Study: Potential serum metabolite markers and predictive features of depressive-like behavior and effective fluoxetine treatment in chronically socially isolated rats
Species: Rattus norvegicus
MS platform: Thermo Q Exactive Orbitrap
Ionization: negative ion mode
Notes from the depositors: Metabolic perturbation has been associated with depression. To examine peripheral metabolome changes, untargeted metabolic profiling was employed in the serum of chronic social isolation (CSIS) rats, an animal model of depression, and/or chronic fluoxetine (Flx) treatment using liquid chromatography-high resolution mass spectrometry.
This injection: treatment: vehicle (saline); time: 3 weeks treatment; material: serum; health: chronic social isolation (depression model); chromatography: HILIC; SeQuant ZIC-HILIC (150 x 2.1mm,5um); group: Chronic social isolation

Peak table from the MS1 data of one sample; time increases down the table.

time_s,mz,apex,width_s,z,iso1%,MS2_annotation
30,89.0252,5.2e6,14,1,0,
48,244.9083,9.3e5,11,-,-,
48,246.9053,8.9e5,11,-,-,
51,279.1634,1.2e7,18,-,-,
51,293.1789,7.3e6,14,1,14,C14H29O4S-
51,309.1738,4.3e6,10,-,-,
51,489.3251,2.3e6,14,-,-,
51,353.1999,1.4e6,10,-,-,
51,337.2051,1.0e6,14,-,-,
55,230.9970,1.6e8,10,-,-,
55,151.0410,3.0e7,13,-,-,
55,110.9770,5.5e5,17,-,-,
58,325.1841,5.6e6,13,-,-,
58,311.1686,5.0e6,13,-,-,C17H27O3S-
58,185.1191,2.5e6,17,-,-,C10H17O3-
58,339.1995,1.5e6,10,-,-,
58,351.2178,1.4e6,10,-,-,
58,297.1528,1.1e6,10,-,-,
58,355.2044,7.1e5,17,-,-,
58,377.2002,5.6e5,13,-,-,
61,129.0571,9.3e6,10,1,7,
61,112.9870,7.7e6,10,1,2,
61,131.0726,3.4e6,13,-,-,
61,165.0566,2.8e6,17,-,-,
61,117.0571,2.6e6,13,-,-,
61,375.1847,2.2e6,17,-,-,
61,181.0879,1.9e6,17,1,10,
61,137.0256,1.5e6,17,-,-,
61,173.0827,1.4e6,20,-,-,
61,279.1237,1.4e6,20,-,-,
61,144.0466,1.2e6,17,1,19,
61,187.0983,1.1e6,20,-,-,
61,91.0044,1.1e6,13,-,-,
61,367.2127,9.7e5,10,-,-,
61,159.0673,9.1e5,20,-,-,
61,201.1139,8.1e5,20,-,-,
64,197.8086,1.5e6,10,-,-,
64,195.8116,1.3e6,10,-,-,
64,199.8057,7.3e5,10,-,-,
68,149.9955,1.7e6,17,-,-,
71,185.1190,3.1e6,10,1,11,
71,311.2229,7.5e5,10,-,-,
71,141.1297,7.1e5,14,-,-,
75,335.2230,1.5e6,14,1,20,
75,187.1346,8.7e5,14,-,-,
78,159.1037,5.4e5,14,-,-,
82,61.9883,3.3e6,14,-,-,
82,187.0984,1.1e6,10,-,-,
82,271.2279,6.8e5,14,1,17,C16H31O3-
82,201.1140,6.5e5,10,-,-,
82,179.1087,6.4e5,10,-,-,
85,129.0571,2.3e7,10,1,7,
85,103.0412,2.2e7,10,1,4,
85,117.0571,8.3e6,13,-,-,
85,137.0256,5.1e6,13,-,-,
85,165.0565,4.7e6,17,-,-,
85,131.0726,3.6e6,13,-,-,
85,145.0518,2.5e6,10,-,-,
85,71.0139,1.9e6,10,-,-,
88,161.0466,1.7e6,26,-,-,
92,230.9971,6.2e8,10,-,-,
92,151.0409,1.1e8,10,-,-,
92,178.0517,7.6e7,10,-,-,
92,245.0123,1.7e6,10,-,-,
92,159.0672,7.8e5,20,-,-,
95,89.0250,9.1e8,23,1,0,
95,201.0234,7.4e7,10,-,-,
95,90.0283,3.0e7,16,1,1,
95,153.0204,1.6e7,16,-,-,
95,121.0672,2.0e6,16,-,-,
95,116.9085,1.6e6,10,-,-,
95,118.9054,1.4e6,13,-,-,
95,187.0426,1.2e6,20,-,-,
95,325.1840,1.0e6,16,-,-,
95,112.9862,9.5e5,16,-,-,
95,261.0069,8.1e5,16,-,-,
95,79.9567,8.0e5,10,-,-,
98,90.0283,1.3e7,13,1,3,
98,131.0362,5.6e6,10,-,-,
98,147.0674,4.1e6,16,1,6,
98,115.0414,3.3e6,13,1,5,
98,175.0619,2.5e6,10,-,-,
98,329.0269,1.7e6,10,-,-,
98,87.0093,1.7e6,49,-,-,
98,89.0284,1.1e6,36,-,-,
98,295.1296,1.1e6,16,-,-,
98,89.0471,9.1e5,13,-,-,
98,160.0413,6.6e5,16,-,-,
98,89.0202,6.2e5,16,-,-,
101,89.0250,3.7e8,16,1,0,
101,343.0854,3.8e6,10,-,-,
101,204.0670,2.1e6,16,-,-,
105,133.0518,1.2e7,16,1,6,
105,225.0442,8.2e5,13,-,-,
108,218.1037,2.5e7,13,-,-,
108,204.9816,3.8e6,13,-,-,C6H5O6S-
108,173.9873,2.8e6,10,-,-,
108,188.0936,7.2e5,10,-,-,
111,129.0206,2.0e6,33,1,10,
111,333.0073,2.0e6,13,-,-,C15H9O7S-
111,321.0435,1.8e6,16,1,14,
118,89.0250,1.1e8,16,-,-,
118,277.0594,1.7e6,10,-,-,
118,287.0883,1.5e6,10,1,11,
121,74.0330,5.5e5,10,-,-,
124,117.0207,4.7e7,13,1,4,
124,235.0461,1.1e6,13,1,9,
127,89.0250,7.6e7,39,1,5,
131,75.0089,9.3e5,13,-,-,
134,157.9019,6.9e5,13,-,-,
134,178.8813,6.4e5,23,1,2,
137,211.0288,1.1e7,10,1,6,
137,298.9786,5.0e6,13,-,-,
137,242.9969,2.7e6,13,1,9,C9H7O6S-
137,300.9753,1.7e6,13,-,-,
140,161.0466,4.1e6,13,1,6,C6H9O5-
144,181.0516,5.6e6,13,1,10,
144,222.0810,2.4e6,10,1,8,
144,233.0128,1.3e6,26,1,7,C8H9O6S-
144,217.0528,6.0e5,10,-,-,
144,135.0465,5.8e5,10,-,-,
147,217.0180,1.1e6,13,1,10,C8H9O5S-
150,188.0031,4.6e6,13,1,6,
150,87.0094,1.8e6,13,-,-,
154,160.0625,2.0e6,13,1,6,
154,635.4529,6.9e5,13,1,38,
160,607.4215,1.9e6,17,1,37,
160,273.0728,8.9e5,13,-,-,
160,263.0440,6.4e5,13,-,-,
160,227.0679,5.6e5,13,-,-,
164,579.3908,7.0e6,13,1,36,C33H55O8-
164,204.9817,1.5e6,13,1,6,C6H5O6S-
164,642.3864,5.7e5,13,1,37,
167,61.9882,2.8e6,23,-,-,
167,133.0519,1.7e6,33,1,6,
167,73.0296,1.6e6,26,-,-,
167,217.0180,8.2e5,16,1,7,
167,615.3676,6.6e5,16,1,35,
170,551.3587,2.0e6,13,1,35,
170,243.0641,6.1e5,13,-,-,
174,84.9517,1.3e6,10,-,-,
174,134.0503,9.0e5,10,-,-,
177,89.0250,5.0e7,16,-,-,
177,128.0367,3.5e7,16,1,6,
177,273.0075,1.9e7,13,1,11,
177,242.9970,5.3e6,13,1,9,C9H7O6S-
177,226.0185,5.0e6,16,1,10,
177,82.9546,3.6e6,13,-,-,
177,182.0468,2.7e6,13,1,8,
177,257.0781,1.5e6,16,1,12,
177,193.0511,1.5e6,16,1,11,
177,464.3015,1.2e6,13,1,23,
177,119.0515,6.7e5,13,1,9,
177,138.0572,6.6e5,16,1,7,
180,160.0447,4.7e6,13,-,-,
180,239.9976,2.5e6,13,1,8,C9H6NO5S-
180,215.1044,1.1e6,16,1,8,C9H16N2O4 [M-H]-
180,268.9973,8.7e5,13,1,7,
180,160.0415,7.3e5,13,-,-,
180,514.0116,6.8e5,13,1,19,
180,258.0080,5.5e5,13,1,11,
183,315.0478,1.1e6,13,1,12,
183,164.0519,7.6e5,13,-,-,
193,89.0250,4.2e7,13,-,-,
193,245.0125,1.8e7,26,1,10,
193,491.0322,7.6e5,16,1,22,
196,206.0462,6.8e5,16,-,-,
199,110.9771,1.7e6,19,-,-,
199,489.0164,6.0e5,13,1,21,
206,126.9062,5.3e7,13,-,-,
206,242.9968,2.6e7,16,1,10,
206,61.9882,8.4e6,10,-,-,
206,87.0092,8.4e6,10,1,13,
206,163.0410,1.6e6,16,-,-,
206,171.0420,1.2e6,13,-,-,
206,103.0047,6.3e5,19,-,-,
209,89.0250,1.1e8,13,1,3,
209,226.0183,1.9e7,13,1,9,
209,246.9917,1.9e7,13,1,7,
209,128.0365,1.8e7,13,1,5,
209,261.0071,9.7e6,13,1,10,
209,297.0977,6.6e6,19,1,16,
209,115.0049,5.6e6,10,-,-,
209,160.0447,3.5e6,13,-,-,
209,117.0206,2.1e6,16,1,7,
209,133.0518,2.0e6,16,1,7,
209,621.4009,1.4e6,13,1,32,
209,333.0073,1.2e6,13,-,-,C15H9O7S-
209,229.0389,8.6e5,10,-,-,
209,161.0463,8.5e5,16,-,-,C6H9O5-
209,225.0882,8.1e5,16,-,-,
209,181.0515,8.0e5,13,-,-,
209,126.9369,7.8e5,13,-,-,
209,152.0125,7.6e5,13,-,-,
209,323.0591,7.6e5,13,-,-,
209,112.9869,7.4e5,36,-,-,
209,71.0138,7.2e5,10,-,-,
209,164.0518,5.9e5,13,-,-,
212,216.9816,3.9e8,16,1,8,
212,119.0362,5.7e7,16,1,5,
212,137.0255,2.2e7,16,1,9,
212,275.0229,9.0e6,13,1,11,Dihydro-ferulic acid sulfate; C10H12O7S [M-H]-
212,61.9882,8.9e6,13,-,-,
212,242.0131,8.3e6,16,1,10,
212,172.9921,3.1e6,16,1,6,
212,167.0358,2.6e6,13,-,-,
212,93.0351,1.6e6,10,1,8,
212,129.0569,1.5e6,16,1,6,
212,273.0074,1.1e6,16,1,10,
212,96.9610,7.8e5,13,-,-,
212,325.0929,7.5e5,13,-,-,
212,128.9342,7.2e5,16,-,-,
212,122.9771,6.9e5,19,-,-,
212,92.0351,6.8e5,19,-,-,
212,89.0221,6.7e5,23,-,-,
212,154.0157,6.0e5,13,-,-,
212,103.0411,6.0e5,65,-,-,
212,75.0089,5.9e5,16,-,-,
212,199.0732,5.8e5,10,-,-,
215,89.0250,6.0e7,26,1,6,
215,189.0413,5.2e7,13,1,8,
215,194.0465,2.9e7,13,1,10,4-Hydroxyhippuric acid; C9H9NO4 [M-H]-
215,129.0206,1.2e6,13,-,-,
215,150.0570,1.2e6,13,-,-,
215,389.0989,1.2e6,10,-,-,C18H17N2O8-
215,174.0177,8.8e5,13,-,-,
215,210.0085,7.7e5,19,-,-,
215,100.0049,6.8e5,13,-,-,
219,407.0288,6.1e5,10,-,-,
228,146.0470,5.4e6,16,1,6,
228,185.0230,5.5e5,13,-,-,
232,188.0572,1.9e6,16,1,7,C7H10NO5-
232,203.9977,6.4e5,23,1,7,
232,209.0421,6.2e5,13,1,8,
235,187.0427,1.4e6,42,1,5,
235,217.0528,1.1e6,39,-,-,
235,354.2246,9.6e5,10,-,-,
238,61.9882,1.8e7,20,1,0,
238,247.0631,8.3e5,29,1,10,
241,89.0250,3.1e7,13,-,-,
241,61.9883,2.0e7,13,1,0,
241,146.9671,8.1e5,20,-,-,
241,194.0498,7.2e5,23,-,-,
251,89.0250,3.2e7,26,-,-,
254,119.0362,2.8e6,23,1,5,
254,87.0093,1.8e6,33,-,-,
254,498.2893,1.6e6,26,1,28,
258,258.9916,1.8e6,23,1,8,C9H7O7S-
258,147.0310,1.4e6,40,1,5,C5H7O5-
268,216.9816,2.3e6,20,1,7,
271,327.0721,2.0e6,20,1,14,
274,89.0250,2.5e7,24,-,-,
274,540.0813,1.0e6,17,1,25,
281,212.0030,4.0e7,20,1,9,
281,425.0118,1.8e6,20,1,18,
281,672.0748,1.1e6,17,1,27,
285,231.9923,8.7e5,20,1,7,C7H6NO6S-
288,563.0547,5.4e5,17,1,29,
291,61.9882,1.5e6,10,-,-,
291,87.0094,1.5e6,17,-,-,
298,174.0416,1.3e6,20,1,7,
305,254.9819,1.5e7,26,1,6,C6H7O9S-
311,89.0250,2.6e7,30,1,3,
311,281.0545,1.7e6,16,1,9,
311,245.0780,1.2e6,13,1,8,
311,291.0833,8.7e5,16,1,12,
311,308.0734,6.7e5,16,1,9,
314,187.0732,2.1e6,20,1,7,C7H11N2O4-
314,245.1143,6.4e5,20,1,12,
321,89.0250,2.5e7,17,-,-,
328,87.0093,1.6e6,30,-,-,
328,227.9977,7.1e5,23,1,8,
331,279.0389,5.8e6,20,1,10,
334,243.0624,7.7e6,17,1,9,
334,289.0678,3.5e6,17,1,11,
334,222.9923,3.1e6,17,1,6,C6H7O7S-
334,306.0579,2.3e6,20,1,8,
334,90.0284,9.9e5,60,-,-,
334,333.0940,9.0e5,17,1,13,
334,467.0611,7.1e5,17,1,22,
341,239.9976,4.4e6,20,1,9,
341,180.0345,2.0e6,20,1,5,C5H10NO4S-
344,105.0205,2.0e6,46,-,-,
348,514.2841,9.5e5,17,1,28,
351,326.1245,8.1e5,20,1,14,
351,112.9870,5.9e5,27,-,-,
354,87.0093,1.8e6,40,-,-,
358,145.0782,3.3e6,13,1,10,
358,105.0205,2.6e6,59,-,-,
358,512.2682,1.7e6,13,1,28,C26H42NO7S-
358,147.0310,6.5e5,79,-,-,C5H7O5-
361,89.0250,3.6e7,13,1,3,
361,112.9870,6.2e5,33,-,-,
364,217.0834,2.3e6,20,1,8,
364,61.9882,1.9e6,53,-,-,
364,473.1451,9.1e5,13,1,25,
368,292.1402,3.1e6,20,1,12,
368,234.0080,9.3e5,13,1,6,
368,355.1358,8.0e5,20,1,13,
371,89.0250,3.3e7,33,-,-,
377,232.9764,1.6e6,13,1,7,
381,349.1140,5.9e5,13,1,14,
387,188.9871,1.9e6,13,1,6,C6H5O5S-
391,149.0466,3.5e6,13,1,5,
391,514.2842,3.0e6,13,1,30,
394,417.1193,4.3e6,13,1,22,
394,236.0487,5.6e5,16,1,13,
397,89.0250,3.8e7,30,1,3,
397,209.0673,2.1e7,13,1,8,
397,199.0386,1.3e7,16,1,7,
397,218.9973,4.4e6,13,1,7,C7H7O6S-
397,175.0256,3.2e6,23,1,7,
397,253.0930,1.3e6,16,1,9,
397,226.0573,1.3e6,16,1,6,
397,289.0387,8.5e5,10,-,-,
400,61.9883,4.1e6,23,-,-,
400,91.0043,6.4e5,63,-,-,
404,87.0094,2.4e6,56,-,-,
404,216.0993,6.0e5,16,1,8,C8H15N3O4 [M-H]-
414,140.9875,5.5e5,13,-,-,
417,514.2842,3.5e6,14,1,29,
417,885.5506,3.0e6,14,1,49,
420,857.5192,1.5e6,14,1,51,
420,213.9765,6.6e5,14,2,13,
424,89.0250,3.0e7,14,-,-,
427,240.0186,1.2e6,13,1,5,
427,833.5186,7.7e5,13,1,46,
437,105.0205,1.1e6,30,-,-,
437,258.0079,1.0e6,13,-,-,
437,91.0043,7.8e5,37,-,-,
440,112.9870,8.4e5,40,-,-,
447,166.0189,6.3e6,13,1,4,
447,171.0785,7.0e5,20,1,7,
454,205.9790,3.2e6,13,2,16,
454,457.2361,2.9e6,17,1,24,
454,91.0043,8.5e5,20,-,-,
457,433.2359,1.3e6,16,1,23,C21H39O7P [M-H]-
457,331.6550,9.1e5,16,-,-,
457,230.9876,7.8e5,10,1,6,
457,329.6572,7.7e5,16,-,-,
457,197.0673,6.4e5,13,-,-,
457,151.0622,5.5e5,13,-,-,
464,80.9172,3.8e7,13,-,-,
464,78.9192,3.6e7,13,-,-,
464,294.6885,5.3e6,16,1,4,
464,375.6048,4.1e6,16,1,2,
464,177.8704,3.3e6,13,-,-,
464,160.8440,3.1e6,13,-,-,
464,373.6069,2.9e6,16,-,-,
464,298.6844,2.0e6,16,1,3,
464,292.6906,1.9e6,16,1,7,
464,175.8724,1.7e6,13,-,-,
464,179.8684,1.6e6,13,-,-,
464,162.8420,1.5e6,13,-,-,
464,158.8460,1.5e6,13,-,-,
464,371.6090,7.8e5,16,-,-,
464,300.0087,6.2e5,13,1,7,
464,379.6006,5.9e5,16,-,-,
464,182.8256,5.6e5,16,-,-,
467,222.7652,7.6e5,23,-,-,
467,274.0027,7.4e5,13,-,-,C9H8NO7S-
467,389.6686,6.4e5,13,-,-,
467,391.6664,5.8e5,13,-,-,
467,341.0877,5.5e5,10,-,-,
470,464.3147,3.5e6,10,1,24,
470,90.0284,1.3e6,60,-,-,
470,91.0043,8.1e5,20,-,-,
473,462.2993,5.4e6,10,1,26,C23H46NO6P [M-H]-
473,61.9882,7.4e5,16,-,-,
473,152.0033,7.3e5,13,-,-,
473,304.0131,6.5e5,13,1,11,
473,151.0622,5.6e5,13,-,-,
477,124.9926,1.5e7,13,1,2,
480,480.3099,1.8e7,13,1,25,
480,478.2941,4.6e6,10,1,24,LPE 18:1; C23H46NO7P [M-H]-
480,500.2781,3.1e6,10,1,27,
480,87.0094,1.6e6,17,-,-,
480,619.2890,1.2e6,13,1,32,
480,336.0724,7.7e5,13,1,16,C15H14NO8-
480,346.0812,6.5e5,13,-,-,
483,89.0250,3.9e7,40,-,-,
483,452.2786,1.6e7,13,1,23,LPE 16:0; C21H44NO7P [M-H]-
483,476.2783,8.1e6,13,1,25,
483,243.0623,6.1e6,13,1,9,C9H11N2O6-
483,599.3203,4.6e6,10,1,29,
483,283.0781,1.7e6,13,-,-,
483,571.2888,1.4e6,10,1,28,LPI 16:0; C25H49O12P [M-H]-
483,256.0595,1.4e6,13,-,-,
483,61.9883,9.1e5,13,-,-,
483,466.2938,9.0e5,13,1,26,LPE 17:0; C22H46NO7P [M-H]-
483,266.0880,8.2e5,13,1,9,
483,153.0316,5.6e5,13,-,-,
487,466.3302,1.3e6,10,-,-,
487,464.3143,1.1e6,10,1,28,
487,274.0026,9.7e5,13,1,9,
487,112.9870,8.2e5,27,-,-,
497,826.5615,4.2e6,14,1,47,
497,854.5921,1.5e6,10,1,49,PC 38:4; C46H84NO8P [M+HCOO]-
497,850.5612,6.0e5,10,1,48,
500,544.2678,3.0e6,13,1,29,C26H43NO9P-
